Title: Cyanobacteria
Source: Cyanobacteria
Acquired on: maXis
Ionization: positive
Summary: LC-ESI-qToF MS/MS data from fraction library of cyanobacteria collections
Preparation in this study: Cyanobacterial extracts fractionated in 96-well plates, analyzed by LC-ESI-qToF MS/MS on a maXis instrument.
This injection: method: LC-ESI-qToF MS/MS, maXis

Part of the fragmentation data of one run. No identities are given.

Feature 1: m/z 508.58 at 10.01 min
100.49=3.8%; 111.12=4.5%; 226.95=11.6%; 240.27=3.4%; 242.92=3.1%; 270.32=3.7%; 271.31=3.2%; 284.33=4.4%; 306.89=6.0%; 321.68=3.5%;
367.91=3.4%; 371.17=4.1%; 390.60=3.5%; 395.73=3.6%; 445.79=3.3%; 453.80=4.3%; 471.11=4.9%; 485.25=4.3%; 505.34=3.9%; 508.24=3.4%;
508.58=100.0%; 508.66=3.4%

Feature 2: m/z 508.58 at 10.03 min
97.07=4.2%; 132.99=3.6%; 199.62=4.2%; 200.95=4.2%; 226.95=13.5%; 254.21=4.0%; 271.33=4.1%; 278.78=4.1%; 286.99=4.5%; 306.89=6.7%;
346.80=3.5%; 366.92=4.3%; 372.97=3.9%; 395.26=4.1%; 413.28=4.0%; 438.87=4.5%; 442.79=3.8%; 442.88=3.7%; 463.34=5.0%; 465.52=3.5%;
506.43=3.5%; 508.58=100.0%

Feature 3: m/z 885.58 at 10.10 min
226.95=11.6%; 270.16=3.6%; 345.21=4.7%; 397.98=3.3%; 413.27=21.4%; 413.43=3.7%; 414.27=9.2%; 415.03=4.0%; 453.39=3.9%; 480.75=3.5%;
492.55=3.4%; 494.56=67.3%; 495.19=3.4%; 495.30=100.0%; 495.42=4.1%; 495.57=23.1%; 496.30=34.0%; 496.57=6.0%; 497.30=6.4%; 497.58=4.1%;
499.03=3.4%; 885.58=5.1%

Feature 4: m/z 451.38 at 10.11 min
189.01=5.3%; 259.04=5.8%; 370.81=4.6%; 390.38=5.1%; 412.62=8.1%; 413.27=87.1%; 414.27=14.2%; 431.13=5.3%; 448.39=5.3%; 451.21=6.3%;
451.37=100.0%

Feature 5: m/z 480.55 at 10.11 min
145.11=8.0%; 149.02=7.3%; 158.96=6.7%; 231.17=6.1%; 243.29=6.2%; 246.16=8.1%; 252.26=6.7%; 301.14=7.2%; 371.15=5.5%; 394.26=6.2%;
395.91=7.5%; 413.26=34.8%; 414.27=12.8%; 443.84=6.9%; 454.29=5.9%; 461.34=7.2%; 464.37=5.8%; 478.51=5.9%; 478.54=5.6%; 480.26=6.9%;
480.32=7.3%; 480.55=100.0%

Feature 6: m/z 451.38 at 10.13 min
186.99=3.5%; 189.09=3.2%; 191.11=4.3%; 213.06=2.6%; 226.95=5.2%; 240.00=3.3%; 243.94=3.6%; 249.91=2.8%; 260.05=3.3%; 301.14=2.8%;
395.81=2.8%; 403.55=2.8%; 413.16=2.7%; 413.26=38.8%; 413.35=3.6%; 413.88=3.0%; 414.27=5.7%; 415.37=3.3%; 430.77=3.1%; 431.27=3.5%;
451.27=3.5%; 451.38=100.0%

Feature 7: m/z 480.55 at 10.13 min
128.14=6.8%; 228.27=7.6%; 242.28=7.7%; 256.30=6.9%; 257.98=8.4%; 258.18=9.3%; 277.18=6.9%; 314.84=5.9%; 320.86=6.4%; 355.27=7.4%;
413.26=28.1%; 439.14=4.3%; 440.14=7.7%; 440.84=8.0%; 444.54=9.6%; 458.10=7.9%; 461.65=5.8%; 480.55=100.0%; 480.63=6.3%; 480.89=6.4%

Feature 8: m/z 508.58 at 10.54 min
62.94=3.9%; 116.05=2.5%; 169.86=3.4%; 226.95=2.9%; 252.87=2.3%; 256.34=2.3%; 268.30=2.7%; 269.30=2.4%; 270.30=2.5%; 306.89=3.7%;
330.85=2.4%; 397.25=3.5%; 428.14=2.3%; 440.95=2.6%; 465.52=2.4%; 467.82=2.9%; 485.32=2.5%; 506.52=3.9%; 507.02=3.2%; 508.33=3.1%;
508.58=100.0%; 508.76=3.0%

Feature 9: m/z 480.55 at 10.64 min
113.09=4.6%; 172.11=4.8%; 204.09=4.5%; 226.95=4.8%; 256.30=4.9%; 301.45=5.1%; 328.11=5.3%; 348.81=4.8%; 398.13=6.5%; 415.05=5.1%;
439.14=4.3%; 439.28=4.7%; 441.13=3.6%; 441.30=17.6%; 441.36=5.2%; 442.30=9.0%; 443.23=4.8%; 464.52=5.4%; 477.13=4.5%; 480.37=5.1%;
480.55=100.0%; 480.73=4.5%

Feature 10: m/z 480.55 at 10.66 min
226.25=4.6%; 228.26=6.6%; 230.93=5.7%; 242.29=5.1%; 273.94=6.3%; 284.83=7.7%; 311.25=5.9%; 317.20=5.7%; 333.21=5.8%; 365.29=5.4%;
414.26=5.2%; 439.14=5.5%; 441.30=20.0%; 442.30=4.3%; 444.86=5.7%; 478.28=5.8%; 478.74=5.4%; 480.55=100.0%

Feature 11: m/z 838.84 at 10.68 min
158.96=13.9%; 174.94=9.3%; 226.95=100.0%; 253.17=13.0%; 294.19=9.2%; 345.24=10.8%; 354.21=9.3%; 362.93=18.7%; 363.94=9.5%; 430.91=16.1%;
441.30=9.0%; 485.37=13.8%; 495.59=9.0%; 498.90=13.0%; 566.89=48.7%; 567.90=12.9%; 624.84=9.5%; 633.91=9.9%; 634.87=22.2%; 702.86=25.6%;
703.88=20.5%; 770.85=19.8%

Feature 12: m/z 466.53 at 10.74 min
135.06=9.7%; 173.06=7.6%; 182.91=10.1%; 217.13=8.8%; 239.15=7.2%; 279.06=8.5%; 294.94=7.0%; 298.87=8.8%; 300.91=9.0%; 322.86=8.6%;
328.14=8.1%; 330.86=7.2%; 333.80=7.0%; 352.79=7.0%; 400.23=7.7%; 430.90=6.7%; 463.30=7.2%; 464.51=17.3%; 466.31=7.0%; 466.48=7.4%;
466.54=100.0%; 466.64=8.3%

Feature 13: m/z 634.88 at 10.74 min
90.98=9.2%; 158.01=8.4%; 158.96=26.1%; 226.95=100.0%; 227.96=9.2%; 294.93=8.8%; 295.94=10.4%; 362.93=64.4%; 403.07=8.4%; 430.91=68.3%;
431.92=9.6%; 434.84=10.2%; 441.34=8.4%; 479.35=8.4%; 480.84=8.8%; 496.92=8.6%; 500.92=9.4%; 520.59=8.8%; 566.90=15.7%; 571.02=9.0%;
625.45=9.4%; 632.74=8.8%

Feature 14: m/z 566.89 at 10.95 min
105.07=5.1%; 158.96=31.6%; 184.92=4.9%; 226.95=89.6%; 227.95=8.8%; 255.28=5.2%; 274.94=5.4%; 294.94=23.3%; 337.94=5.2%; 362.93=100.0%;
363.07=5.3%; 363.93=5.8%; 371.18=4.9%; 418.89=4.8%; 430.91=58.9%; 431.91=11.7%; 498.90=5.6%; 520.58=7.0%; 533.82=6.4%; 563.33=6.3%;
564.63=6.9%; 567.26=6.4%

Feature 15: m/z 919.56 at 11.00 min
226.95=53.7%; 243.94=26.8%; 272.05=27.3%; 298.92=26.8%; 349.29=23.9%; 440.29=22.9%; 478.26=23.9%; 482.76=23.4%; 486.84=25.9%; 494.56=33.7%;
495.58=24.4%; 519.26=24.9%; 536.28=34.2%; 563.27=30.7%; 570.89=25.4%; 578.29=38.0%; 651.87=25.9%; 677.97=32.2%; 787.83=46.3%; 789.99=47.8%;
808.30=22.9%; 919.56=100.0%

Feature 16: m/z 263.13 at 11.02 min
100.08=7.5%; 150.61=8.7%; 178.06=7.1%; 191.53=6.8%; 217.13=8.3%; 218.94=8.1%; 242.12=5.9%; 242.87=11.0%; 243.05=5.3%; 243.89=7.5%;
261.02=12.2%; 261.13=23.8%; 261.19=5.3%; 261.24=6.5%; 263.05=5.9%; 263.13=100.0%; 263.16=24.5%; 263.20=4.7%

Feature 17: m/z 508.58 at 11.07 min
133.98=2.3%; 226.95=7.6%; 256.31=2.4%; 282.31=2.1%; 341.24=2.1%; 342.21=2.1%; 352.81=2.1%; 362.93=2.3%; 366.91=2.3%; 374.03=2.3%;
420.82=2.7%; 440.87=2.2%; 441.30=5.2%; 442.30=3.1%; 451.78=2.2%; 456.87=2.2%; 473.16=2.6%; 499.80=2.4%; 506.56=4.8%; 508.27=2.6%;
508.58=100.0%; 508.70=2.5%

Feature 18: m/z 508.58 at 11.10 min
131.16=2.5%; 166.97=2.8%; 226.95=3.8%; 240.26=2.5%; 256.26=2.0%; 264.27=1.8%; 281.89=1.9%; 285.33=2.0%; 307.27=2.8%; 352.81=2.2%;
379.15=2.4%; 439.15=2.9%; 441.30=11.0%; 451.78=2.2%; 456.84=2.7%; 498.90=1.9%; 505.81=2.1%; 506.57=4.7%; 507.03=2.6%; 508.22=2.3%;
508.58=100.0%; 508.67=2.4%

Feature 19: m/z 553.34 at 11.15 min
226.95=6.4%; 277.00=4.5%; 283.06=4.1%; 296.87=4.7%; 298.30=5.1%; 305.87=4.0%; 342.25=3.9%; 441.21=11.3%; 441.29=4.8%; 442.22=5.6%;
496.29=4.0%; 497.28=100.0%; 498.28=43.2%; 499.28=6.1%; 518.30=4.0%; 523.82=4.1%; 524.83=4.4%; 534.56=4.0%; 550.62=15.3%; 551.35=4.9%;
551.64=5.9%; 551.79=4.2%

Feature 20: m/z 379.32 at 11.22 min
106.94=6.9%; 107.97=8.3%; 114.08=9.8%; 139.04=7.6%; 145.94=5.3%; 158.96=13.7%; 159.97=9.8%; 175.96=12.3%; 242.92=9.3%; 243.95=7.7%;
280.06=6.5%; 303.92=7.4%; 361.29=6.5%; 367.98=8.4%; 377.16=7.6%; 377.21=6.2%; 377.24=6.7%; 379.25=10.9%; 379.32=100.0%; 379.38=13.4%

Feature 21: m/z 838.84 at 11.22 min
132.98=7.3%; 158.96=12.2%; 169.04=9.0%; 226.95=100.0%; 294.94=18.5%; 339.07=8.0%; 362.92=20.3%; 370.97=8.0%; 430.91=36.8%; 432.91=7.2%;
494.57=7.5%; 498.90=9.5%; 548.26=7.5%; 563.46=7.7%; 566.89=19.0%; 634.87=12.8%; 702.87=18.2%; 751.28=7.3%; 769.44=7.3%; 770.86=8.0%;
835.54=10.2%; 838.55=9.3%

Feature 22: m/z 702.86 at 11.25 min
158.96=50.2%; 226.95=88.5%; 227.95=10.2%; 235.00=7.5%; 294.94=8.1%; 315.21=8.5%; 362.77=9.6%; 362.92=30.8%; 384.83=9.4%; 415.20=7.9%;
416.21=9.8%; 420.28=10.0%; 430.91=100.0%; 431.92=14.4%; 443.27=10.0%; 498.90=31.3%; 520.58=8.5%; 566.89=20.2%; 635.89=7.5%; 666.43=7.9%;
698.98=9.0%; 701.32=9.4%

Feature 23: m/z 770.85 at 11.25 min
149.00=7.9%; 158.97=26.9%; 195.01=8.2%; 226.95=100.0%; 252.88=6.7%; 291.05=8.3%; 294.94=18.4%; 310.15=6.7%; 362.93=12.3%; 430.91=20.5%;
438.20=6.7%; 457.29=7.5%; 458.85=11.1%; 498.90=59.9%; 500.90=7.5%; 566.89=12.7%; 567.88=6.6%; 621.40=9.1%; 634.87=13.1%; 702.86=9.6%;
706.57=7.2%; 768.47=7.2%

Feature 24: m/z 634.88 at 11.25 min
158.96=19.2%; 159.96=7.5%; 218.91=9.8%; 226.95=100.0%; 228.95=7.0%; 250.25=7.2%; 294.94=16.6%; 336.21=9.1%; 362.93=64.9%; 375.28=8.6%;
421.21=7.2%; 430.91=47.5%; 431.97=11.9%; 432.91=7.2%; 439.34=9.8%; 481.03=8.2%; 498.90=7.5%; 520.57=7.3%; 566.96=7.9%; 569.40=11.2%;
599.37=8.7%; 632.51=7.3%

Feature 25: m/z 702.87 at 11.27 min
67.47=5.4%; 90.99=5.9%; 158.96=21.9%; 161.02=5.2%; 201.08=5.0%; 226.95=88.2%; 227.95=6.7%; 294.94=9.5%; 298.93=6.6%; 362.93=32.5%;
364.93=6.4%; 371.21=4.9%; 430.91=100.0%; 431.92=6.0%; 432.91=5.0%; 498.90=27.3%; 499.91=5.0%; 566.89=13.8%; 567.91=5.2%; 669.97=4.7%;
700.62=6.4%; 702.59=7.0%

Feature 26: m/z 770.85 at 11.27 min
107.97=9.1%; 158.96=31.0%; 160.96=8.2%; 226.95=100.0%; 228.12=9.8%; 231.05=8.2%; 362.93=14.3%; 430.91=31.0%; 479.25=8.2%; 494.56=12.0%;
498.90=74.2%; 537.76=8.5%; 566.89=24.5%; 567.89=8.0%; 569.84=7.6%; 598.82=8.2%; 634.87=10.7%; 635.05=10.0%; 675.81=7.8%; 702.88=12.7%;
768.51=11.4%; 770.64=7.6%

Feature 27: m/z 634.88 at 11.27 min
158.96=69.0%; 226.95=100.0%; 228.96=8.6%; 294.94=15.0%; 295.20=9.3%; 362.93=41.4%; 363.93=10.5%; 363.97=13.6%; 430.91=96.5%; 431.91=8.0%;
498.90=10.7%; 511.40=8.0%; 538.60=7.8%; 557.47=8.0%; 559.53=8.6%; 567.88=8.2%; 571.08=8.0%; 599.42=8.4%; 631.46=8.9%; 632.44=8.6%;
633.14=11.1%; 634.49=8.4%

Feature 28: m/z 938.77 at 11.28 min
200.95=9.8%; 226.95=100.0%; 362.92=15.1%; 362.97=8.6%; 430.91=12.7%; 492.23=8.6%; 494.57=56.1%; 495.57=18.9%; 499.21=13.5%; 509.24=12.4%;
513.26=9.6%; 515.24=26.2%; 537.22=12.5%; 554.22=11.2%; 557.21=9.3%; 558.22=9.9%; 566.90=16.6%; 634.88=18.9%; 673.26=8.9%; 704.92=8.5%;
770.85=8.9%; 923.53=22.4%

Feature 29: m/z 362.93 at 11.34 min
68.75=5.3%; 136.95=3.7%; 153.82=3.0%; 158.96=61.9%; 159.00=4.6%; 159.97=3.0%; 160.97=3.2%; 163.11=3.6%; 170.17=3.4%; 184.92=3.2%;
226.95=100.0%; 229.16=3.2%; 261.16=3.0%; 296.24=3.4%; 360.20=3.6%; 360.31=3.3%; 361.15=6.5%; 361.19=3.6%; 361.23=11.4%; 363.17=5.0%;
363.20=4.2%; 363.24=3.8%

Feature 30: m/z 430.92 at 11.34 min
96.84=4.3%; 111.73=5.2%; 158.96=14.5%; 159.08=5.0%; 159.97=4.1%; 160.97=4.3%; 161.09=5.1%; 165.09=4.3%; 175.12=4.4%; 177.10=5.5%;
184.89=5.2%; 226.95=100.0%; 228.96=8.5%; 318.26=4.8%; 337.17=4.0%; 362.92=6.3%; 374.26=4.0%; 387.98=4.1%; 429.31=9.2%; 429.38=18.0%;
431.15=5.4%; 431.21=4.3%

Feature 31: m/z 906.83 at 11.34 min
158.96=10.0%; 183.98=10.0%; 226.95=100.0%; 295.11=7.4%; 326.87=7.8%; 362.93=13.4%; 430.91=19.0%; 432.92=8.0%; 494.57=10.2%; 498.90=14.2%;
519.25=10.6%; 538.23=7.3%; 566.88=15.2%; 634.87=30.2%; 702.85=21.5%; 728.80=7.7%; 765.74=7.3%; 770.86=13.5%; 805.16=8.9%; 838.84=8.3%;
903.57=7.7%; 904.56=8.4%

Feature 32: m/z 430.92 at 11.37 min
139.08=2.4%; 158.96=11.9%; 165.09=5.2%; 179.11=2.4%; 189.09=2.1%; 204.91=2.8%; 226.95=100.0%; 227.09=2.1%; 227.95=6.0%; 261.18=2.1%;
267.99=2.2%; 294.94=2.6%; 317.26=2.8%; 318.86=2.4%; 320.86=2.3%; 362.92=2.8%; 428.23=2.2%; 428.31=3.9%; 428.75=2.9%; 429.30=4.1%;
429.37=15.1%; 431.29=3.0%

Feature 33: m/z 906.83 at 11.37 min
90.98=14.4%; 102.82=12.8%; 175.03=9.3%; 226.95=100.0%; 227.95=12.8%; 228.95=18.3%; 294.94=15.1%; 362.93=32.6%; 364.91=10.1%; 430.91=18.1%;
494.57=15.1%; 498.90=21.7%; 538.27=10.7%; 566.25=10.7%; 566.87=23.7%; 625.27=12.4%; 634.87=51.3%; 770.85=23.7%; 818.30=10.3%; 838.83=14.2%;
903.62=10.5%; 904.56=14.4%

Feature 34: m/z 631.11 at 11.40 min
158.96=35.5%; 226.95=100.0%; 227.96=7.1%; 229.72=7.3%; 246.75=12.2%; 273.19=9.1%; 294.94=12.4%; 343.29=9.5%; 362.93=35.9%; 363.93=7.7%;
430.91=47.7%; 461.00=7.7%; 498.90=16.8%; 500.10=7.9%; 536.03=10.3%; 561.49=9.1%; 566.87=8.1%; 627.62=7.5%; 628.56=8.1%; 631.11=34.7%;
631.31=7.3%; 631.43=23.9%

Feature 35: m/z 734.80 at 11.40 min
47.72=9.3%; 48.37=9.9%; 135.01=8.3%; 158.96=26.8%; 159.97=9.5%; 226.95=100.0%; 294.94=8.5%; 362.92=20.1%; 369.23=8.3%; 381.09=8.5%;
405.84=8.0%; 430.91=34.2%; 479.91=8.9%; 583.14=8.3%; 614.37=8.5%; 624.82=8.5%; 626.84=8.2%; 689.48=9.9%; 702.87=9.9%; 720.85=8.2%;
732.64=26.6%; 732.72=8.5%

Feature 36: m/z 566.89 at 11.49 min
158.96=69.0%; 204.11=9.4%; 226.95=100.0%; 294.93=22.0%; 303.30=9.2%; 335.98=9.2%; 362.74=8.8%; 362.93=82.8%; 363.93=11.7%; 403.24=9.9%;
408.46=9.4%; 430.91=40.7%; 433.95=8.4%; 444.32=10.1%; 492.56=8.8%; 497.28=9.6%; 498.28=22.9%; 510.56=10.7%; 532.34=10.3%; 563.34=9.0%;
564.60=10.5%; 566.62=12.2%

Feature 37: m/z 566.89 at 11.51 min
108.08=8.4%; 158.96=50.0%; 226.92=6.7%; 226.95=56.4%; 227.96=7.5%; 282.31=7.9%; 283.31=11.9%; 292.97=6.9%; 294.94=15.7%; 296.94=6.9%;
320.89=6.7%; 362.93=100.0%; 384.82=7.8%; 430.91=46.3%; 497.28=7.0%; 518.96=7.8%; 524.42=7.5%; 561.36=7.6%; 563.40=6.9%; 564.61=8.7%;
564.85=7.3%; 566.62=9.0%

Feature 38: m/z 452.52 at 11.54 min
187.03=4.8%; 200.96=4.7%; 216.93=4.0%; 226.95=3.6%; 228.27=3.8%; 228.95=3.6%; 232.90=3.6%; 249.10=3.7%; 259.02=4.6%; 261.03=4.9%;
263.13=4.2%; 285.92=3.7%; 354.81=4.0%; 362.92=3.7%; 369.17=3.8%; 388.89=5.0%; 410.41=4.2%; 449.25=4.9%; 449.37=7.7%; 452.31=3.8%;
452.47=6.9%; 452.52=100.0%

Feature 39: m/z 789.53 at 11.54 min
158.96=18.8%; 217.11=9.4%; 226.95=35.8%; 227.95=8.6%; 228.95=8.6%; 242.92=8.8%; 258.97=10.2%; 298.91=8.8%; 311.11=10.8%; 353.82=8.8%;
362.93=13.1%; 430.91=27.8%; 446.91=14.3%; 515.91=10.0%; 566.88=11.7%; 583.89=9.0%; 651.86=14.7%; 658.59=9.2%; 728.75=9.2%; 786.17=10.8%;
789.53=100.0%; 789.65=10.2%

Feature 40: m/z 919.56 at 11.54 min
158.96=17.2%; 226.95=100.0%; 294.95=17.8%; 303.18=14.7%; 378.15=14.4%; 385.31=19.3%; 439.35=16.0%; 503.24=14.7%; 503.38=15.3%; 514.87=16.6%;
536.25=14.4%; 578.29=19.9%; 609.25=19.6%; 651.28=15.6%; 677.99=16.6%; 678.97=15.0%; 702.86=26.4%; 719.34=16.0%; 719.86=15.0%; 765.08=14.7%;
789.98=15.6%; 919.55=51.2%

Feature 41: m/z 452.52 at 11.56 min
108.76=3.9%; 158.96=3.6%; 172.11=4.5%; 187.04=10.7%; 188.04=3.7%; 188.98=4.7%; 200.95=3.7%; 214.26=4.0%; 226.95=13.9%; 228.95=3.5%;
286.95=3.9%; 321.87=3.5%; 352.80=3.8%; 362.93=6.0%; 439.69=3.6%; 450.31=4.4%; 450.52=3.6%; 450.84=3.5%; 452.33=5.7%; 452.52=100.0%;
452.60=4.9%; 452.79=3.9%

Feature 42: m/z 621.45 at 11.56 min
148.69=7.0%; 158.97=8.5%; 200.08=8.5%; 216.92=5.8%; 226.95=19.5%; 257.12=5.9%; 279.78=6.1%; 298.92=5.9%; 311.29=11.6%; 341.21=6.5%;
341.35=7.0%; 352.83=6.5%; 420.89=6.3%; 449.06=7.0%; 468.35=8.5%; 469.36=15.0%; 524.15=7.3%; 604.60=5.9%; 618.43=8.4%; 619.30=6.1%;
619.43=10.2%; 621.45=100.0%

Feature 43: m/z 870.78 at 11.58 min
158.96=10.3%; 226.95=100.0%; 242.93=7.5%; 284.91=9.2%; 317.22=8.5%; 362.93=25.5%; 392.26=7.7%; 430.91=24.4%; 454.49=7.7%; 494.65=7.4%;
566.89=13.4%; 593.26=7.5%; 601.07=8.0%; 624.78=9.0%; 634.88=9.0%; 645.66=8.3%; 702.86=12.6%; 732.65=7.5%; 732.71=8.0%; 733.65=8.2%;
787.73=7.7%; 868.57=10.8%

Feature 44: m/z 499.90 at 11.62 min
158.96=18.7%; 184.89=4.0%; 226.95=100.0%; 227.95=4.4%; 228.96=4.6%; 229.75=4.4%; 244.31=4.5%; 244.97=6.0%; 268.17=4.8%; 292.96=4.0%;
294.93=4.6%; 362.92=17.5%; 363.92=4.6%; 388.87=6.9%; 430.91=5.0%; 431.92=5.9%; 432.34=3.8%; 495.56=4.4%; 496.57=18.7%; 497.05=4.8%;
497.31=5.2%; 497.58=3.5%

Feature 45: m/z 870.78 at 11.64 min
90.98=10.2%; 158.97=10.8%; 210.98=9.8%; 226.95=100.0%; 295.13=8.6%; 352.82=8.4%; 362.93=40.2%; 371.85=12.4%; 405.23=8.8%; 420.89=9.8%;
430.91=34.8%; 494.56=8.4%; 498.90=16.2%; 566.88=15.6%; 575.48=9.4%; 732.65=16.6%; 769.81=8.8%; 803.79=9.0%; 868.57=9.0%; 868.74=10.0%;
870.66=14.4%; 870.79=8.8%

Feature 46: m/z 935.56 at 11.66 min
226.95=31.1%; 362.93=19.0%; 386.26=5.0%; 430.92=5.9%; 503.24=58.2%; 504.25=37.8%; 505.25=10.4%; 520.25=7.6%; 521.25=6.5%; 547.23=9.1%;
563.26=5.9%; 607.26=19.5%; 607.32=5.2%; 634.87=5.8%; 675.28=10.1%; 693.29=27.2%; 694.29=17.4%; 702.86=9.3%; 770.84=5.5%; 864.75=4.9%;
935.39=5.4%; 935.55=100.0%

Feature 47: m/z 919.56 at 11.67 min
226.95=75.1%; 242.92=18.5%; 243.94=28.3%; 279.19=16.6%; 283.25=18.1%; 362.92=16.2%; 430.91=23.4%; 438.50=27.5%; 441.30=19.6%; 503.25=24.5%;
535.27=20.8%; 622.33=17.7%; 636.54=16.2%; 642.21=16.2%; 642.28=16.2%; 661.45=16.6%; 678.01=17.4%; 815.58=20.0%; 848.58=19.3%; 901.55=26.8%;
916.67=18.1%; 919.55=100.0%

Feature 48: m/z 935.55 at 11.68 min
158.96=6.5%; 226.95=22.8%; 362.93=4.4%; 430.91=5.2%; 453.51=3.8%; 477.26=3.9%; 494.56=4.3%; 503.24=45.6%; 504.25=17.0%; 505.25=5.4%;
520.25=5.9%; 579.26=4.0%; 606.28=4.2%; 607.25=10.7%; 608.26=7.6%; 634.87=8.8%; 693.29=22.5%; 694.29=9.6%; 702.86=5.0%; 796.77=3.7%;
836.41=3.7%; 935.55=100.0%

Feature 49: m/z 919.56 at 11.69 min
226.95=26.8%; 277.15=11.0%; 336.93=10.8%; 362.93=11.9%; 430.91=16.5%; 438.50=14.3%; 491.24=13.2%; 494.57=16.0%; 498.57=10.8%; 506.28=16.2%;
515.22=11.0%; 522.26=11.3%; 559.25=11.0%; 566.88=13.9%; 582.31=12.5%; 591.26=13.0%; 634.87=16.9%; 832.54=15.8%; 835.56=11.0%; 877.59=11.3%;
901.55=14.7%; 919.56=100.0%

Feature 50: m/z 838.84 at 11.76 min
158.96=25.2%; 226.95=100.0%; 330.09=6.1%; 351.36=5.5%; 362.92=17.5%; 363.93=7.4%; 404.90=6.3%; 406.27=7.9%; 417.31=5.6%; 418.37=5.7%;
422.32=6.8%; 430.91=30.8%; 437.21=5.9%; 482.76=5.5%; 498.90=15.9%; 566.88=27.4%; 634.87=14.1%; 702.87=31.6%; 770.45=5.5%; 770.86=7.8%;
838.54=9.0%; 838.83=6.9%

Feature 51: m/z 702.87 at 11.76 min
99.60=5.7%; 158.96=38.8%; 160.05=7.3%; 176.98=7.0%; 226.95=84.0%; 227.96=8.5%; 265.96=5.8%; 284.30=5.9%; 294.94=8.3%; 362.93=26.6%;
430.91=100.0%; 432.91=5.5%; 498.15=6.9%; 498.90=41.2%; 499.91=7.1%; 504.31=7.1%; 566.88=23.8%; 569.39=6.6%; 632.56=5.4%; 635.90=5.9%;
700.55=7.4%; 702.49=5.5%

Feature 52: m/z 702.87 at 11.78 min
90.98=7.8%; 158.97=25.3%; 176.98=7.3%; 226.95=97.5%; 294.94=17.3%; 362.93=40.0%; 371.17=6.8%; 430.91=100.0%; 431.92=24.0%; 462.38=6.8%;
463.32=6.8%; 473.14=8.6%; 498.90=12.8%; 499.91=7.3%; 566.88=21.9%; 634.88=6.8%; 636.89=6.8%; 698.62=7.2%; 698.97=8.9%; 699.63=10.0%;
702.86=9.5%; 702.98=7.0%

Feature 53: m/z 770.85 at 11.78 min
57.60=7.8%; 158.96=29.9%; 159.00=10.0%; 159.97=8.0%; 166.17=9.2%; 175.96=7.6%; 226.95=100.0%; 227.96=8.0%; 276.13=8.0%; 277.18=7.4%;
294.95=8.0%; 362.92=30.4%; 371.17=10.4%; 430.91=35.6%; 498.90=51.4%; 499.91=15.1%; 566.89=35.1%; 634.87=11.6%; 635.88=9.5%; 702.85=13.5%;
767.50=11.1%; 768.50=8.8%

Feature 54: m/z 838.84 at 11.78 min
82.66=5.7%; 158.96=23.9%; 174.16=5.9%; 226.95=100.0%; 227.96=5.8%; 276.96=6.2%; 294.94=13.8%; 362.93=15.2%; 430.92=30.4%; 431.92=7.8%;
498.90=12.9%; 499.91=9.7%; 566.88=21.1%; 634.88=27.8%; 702.86=28.9%; 717.75=7.8%; 761.77=5.8%; 770.84=10.1%; 834.52=6.3%; 835.67=7.0%;
835.77=7.0%; 838.82=6.7%

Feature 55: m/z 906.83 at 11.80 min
100.31=7.7%; 169.33=8.4%; 170.85=8.7%; 226.95=100.0%; 227.95=10.1%; 362.92=37.0%; 430.91=17.9%; 494.56=10.1%; 498.90=9.3%; 515.25=8.9%;
566.89=9.8%; 591.26=10.1%; 634.87=17.2%; 636.89=8.7%; 702.86=11.0%; 770.85=16.1%; 825.52=14.2%; 826.53=12.1%; 885.56=13.5%; 886.56=8.0%;
903.57=17.9%; 904.56=26.1%

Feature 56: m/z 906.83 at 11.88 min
158.96=27.8%; 226.95=100.0%; 226.99=8.6%; 248.12=7.7%; 250.16=9.3%; 294.94=11.0%; 362.93=29.4%; 430.91=27.8%; 494.57=7.9%; 498.91=12.3%;
531.24=12.7%; 566.88=7.9%; 609.83=8.2%; 634.88=9.3%; 702.86=10.7%; 770.85=26.9%; 771.19=8.0%; 815.79=8.0%; 825.53=9.6%; 903.57=37.4%;
904.57=11.6%; 906.56=16.5%

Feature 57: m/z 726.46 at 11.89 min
685.44=100.0%; 686.44=45.2%; 687.44=10.8%; 688.45=2.5%

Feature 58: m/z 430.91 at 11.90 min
90.98=3.7%; 158.96=12.0%; 161.05=2.0%; 184.89=2.4%; 219.62=3.1%; 226.95=100.0%; 227.07=2.3%; 227.59=2.3%; 227.96=10.8%; 294.94=2.3%;
351.23=2.1%; 362.93=3.6%; 372.16=2.0%; 374.29=2.2%; 427.31=2.2%; 428.32=2.1%; 431.27=2.4%

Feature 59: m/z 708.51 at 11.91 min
105.07=11.5%; 226.95=17.2%; 304.84=12.0%; 330.86=13.1%; 362.93=16.1%; 383.14=17.4%; 439.21=18.8%; 495.27=100.0%; 496.27=24.0%; 551.33=72.6%;
552.33=21.3%; 569.90=12.0%; 607.39=22.9%; 608.39=14.7%; 663.45=84.9%; 664.46=44.6%; 686.78=13.4%; 687.47=12.7%; 704.88=12.0%; 705.46=17.7%;
706.48=17.0%; 708.51=64.3%

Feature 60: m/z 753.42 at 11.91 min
158.96=5.0%; 177.12=4.4%; 193.08=5.1%; 226.95=11.7%; 227.95=4.3%; 368.96=4.8%; 498.91=4.9%; 499.27=4.7%; 515.88=4.3%; 562.38=4.3%;
566.89=11.0%; 651.44=5.2%; 684.68=4.9%; 685.43=100.0%; 686.43=38.1%; 687.45=10.6%; 688.46=6.8%; 732.70=4.4%; 751.51=6.9%; 751.73=4.3%;
753.42=21.4%; 753.62=4.6%
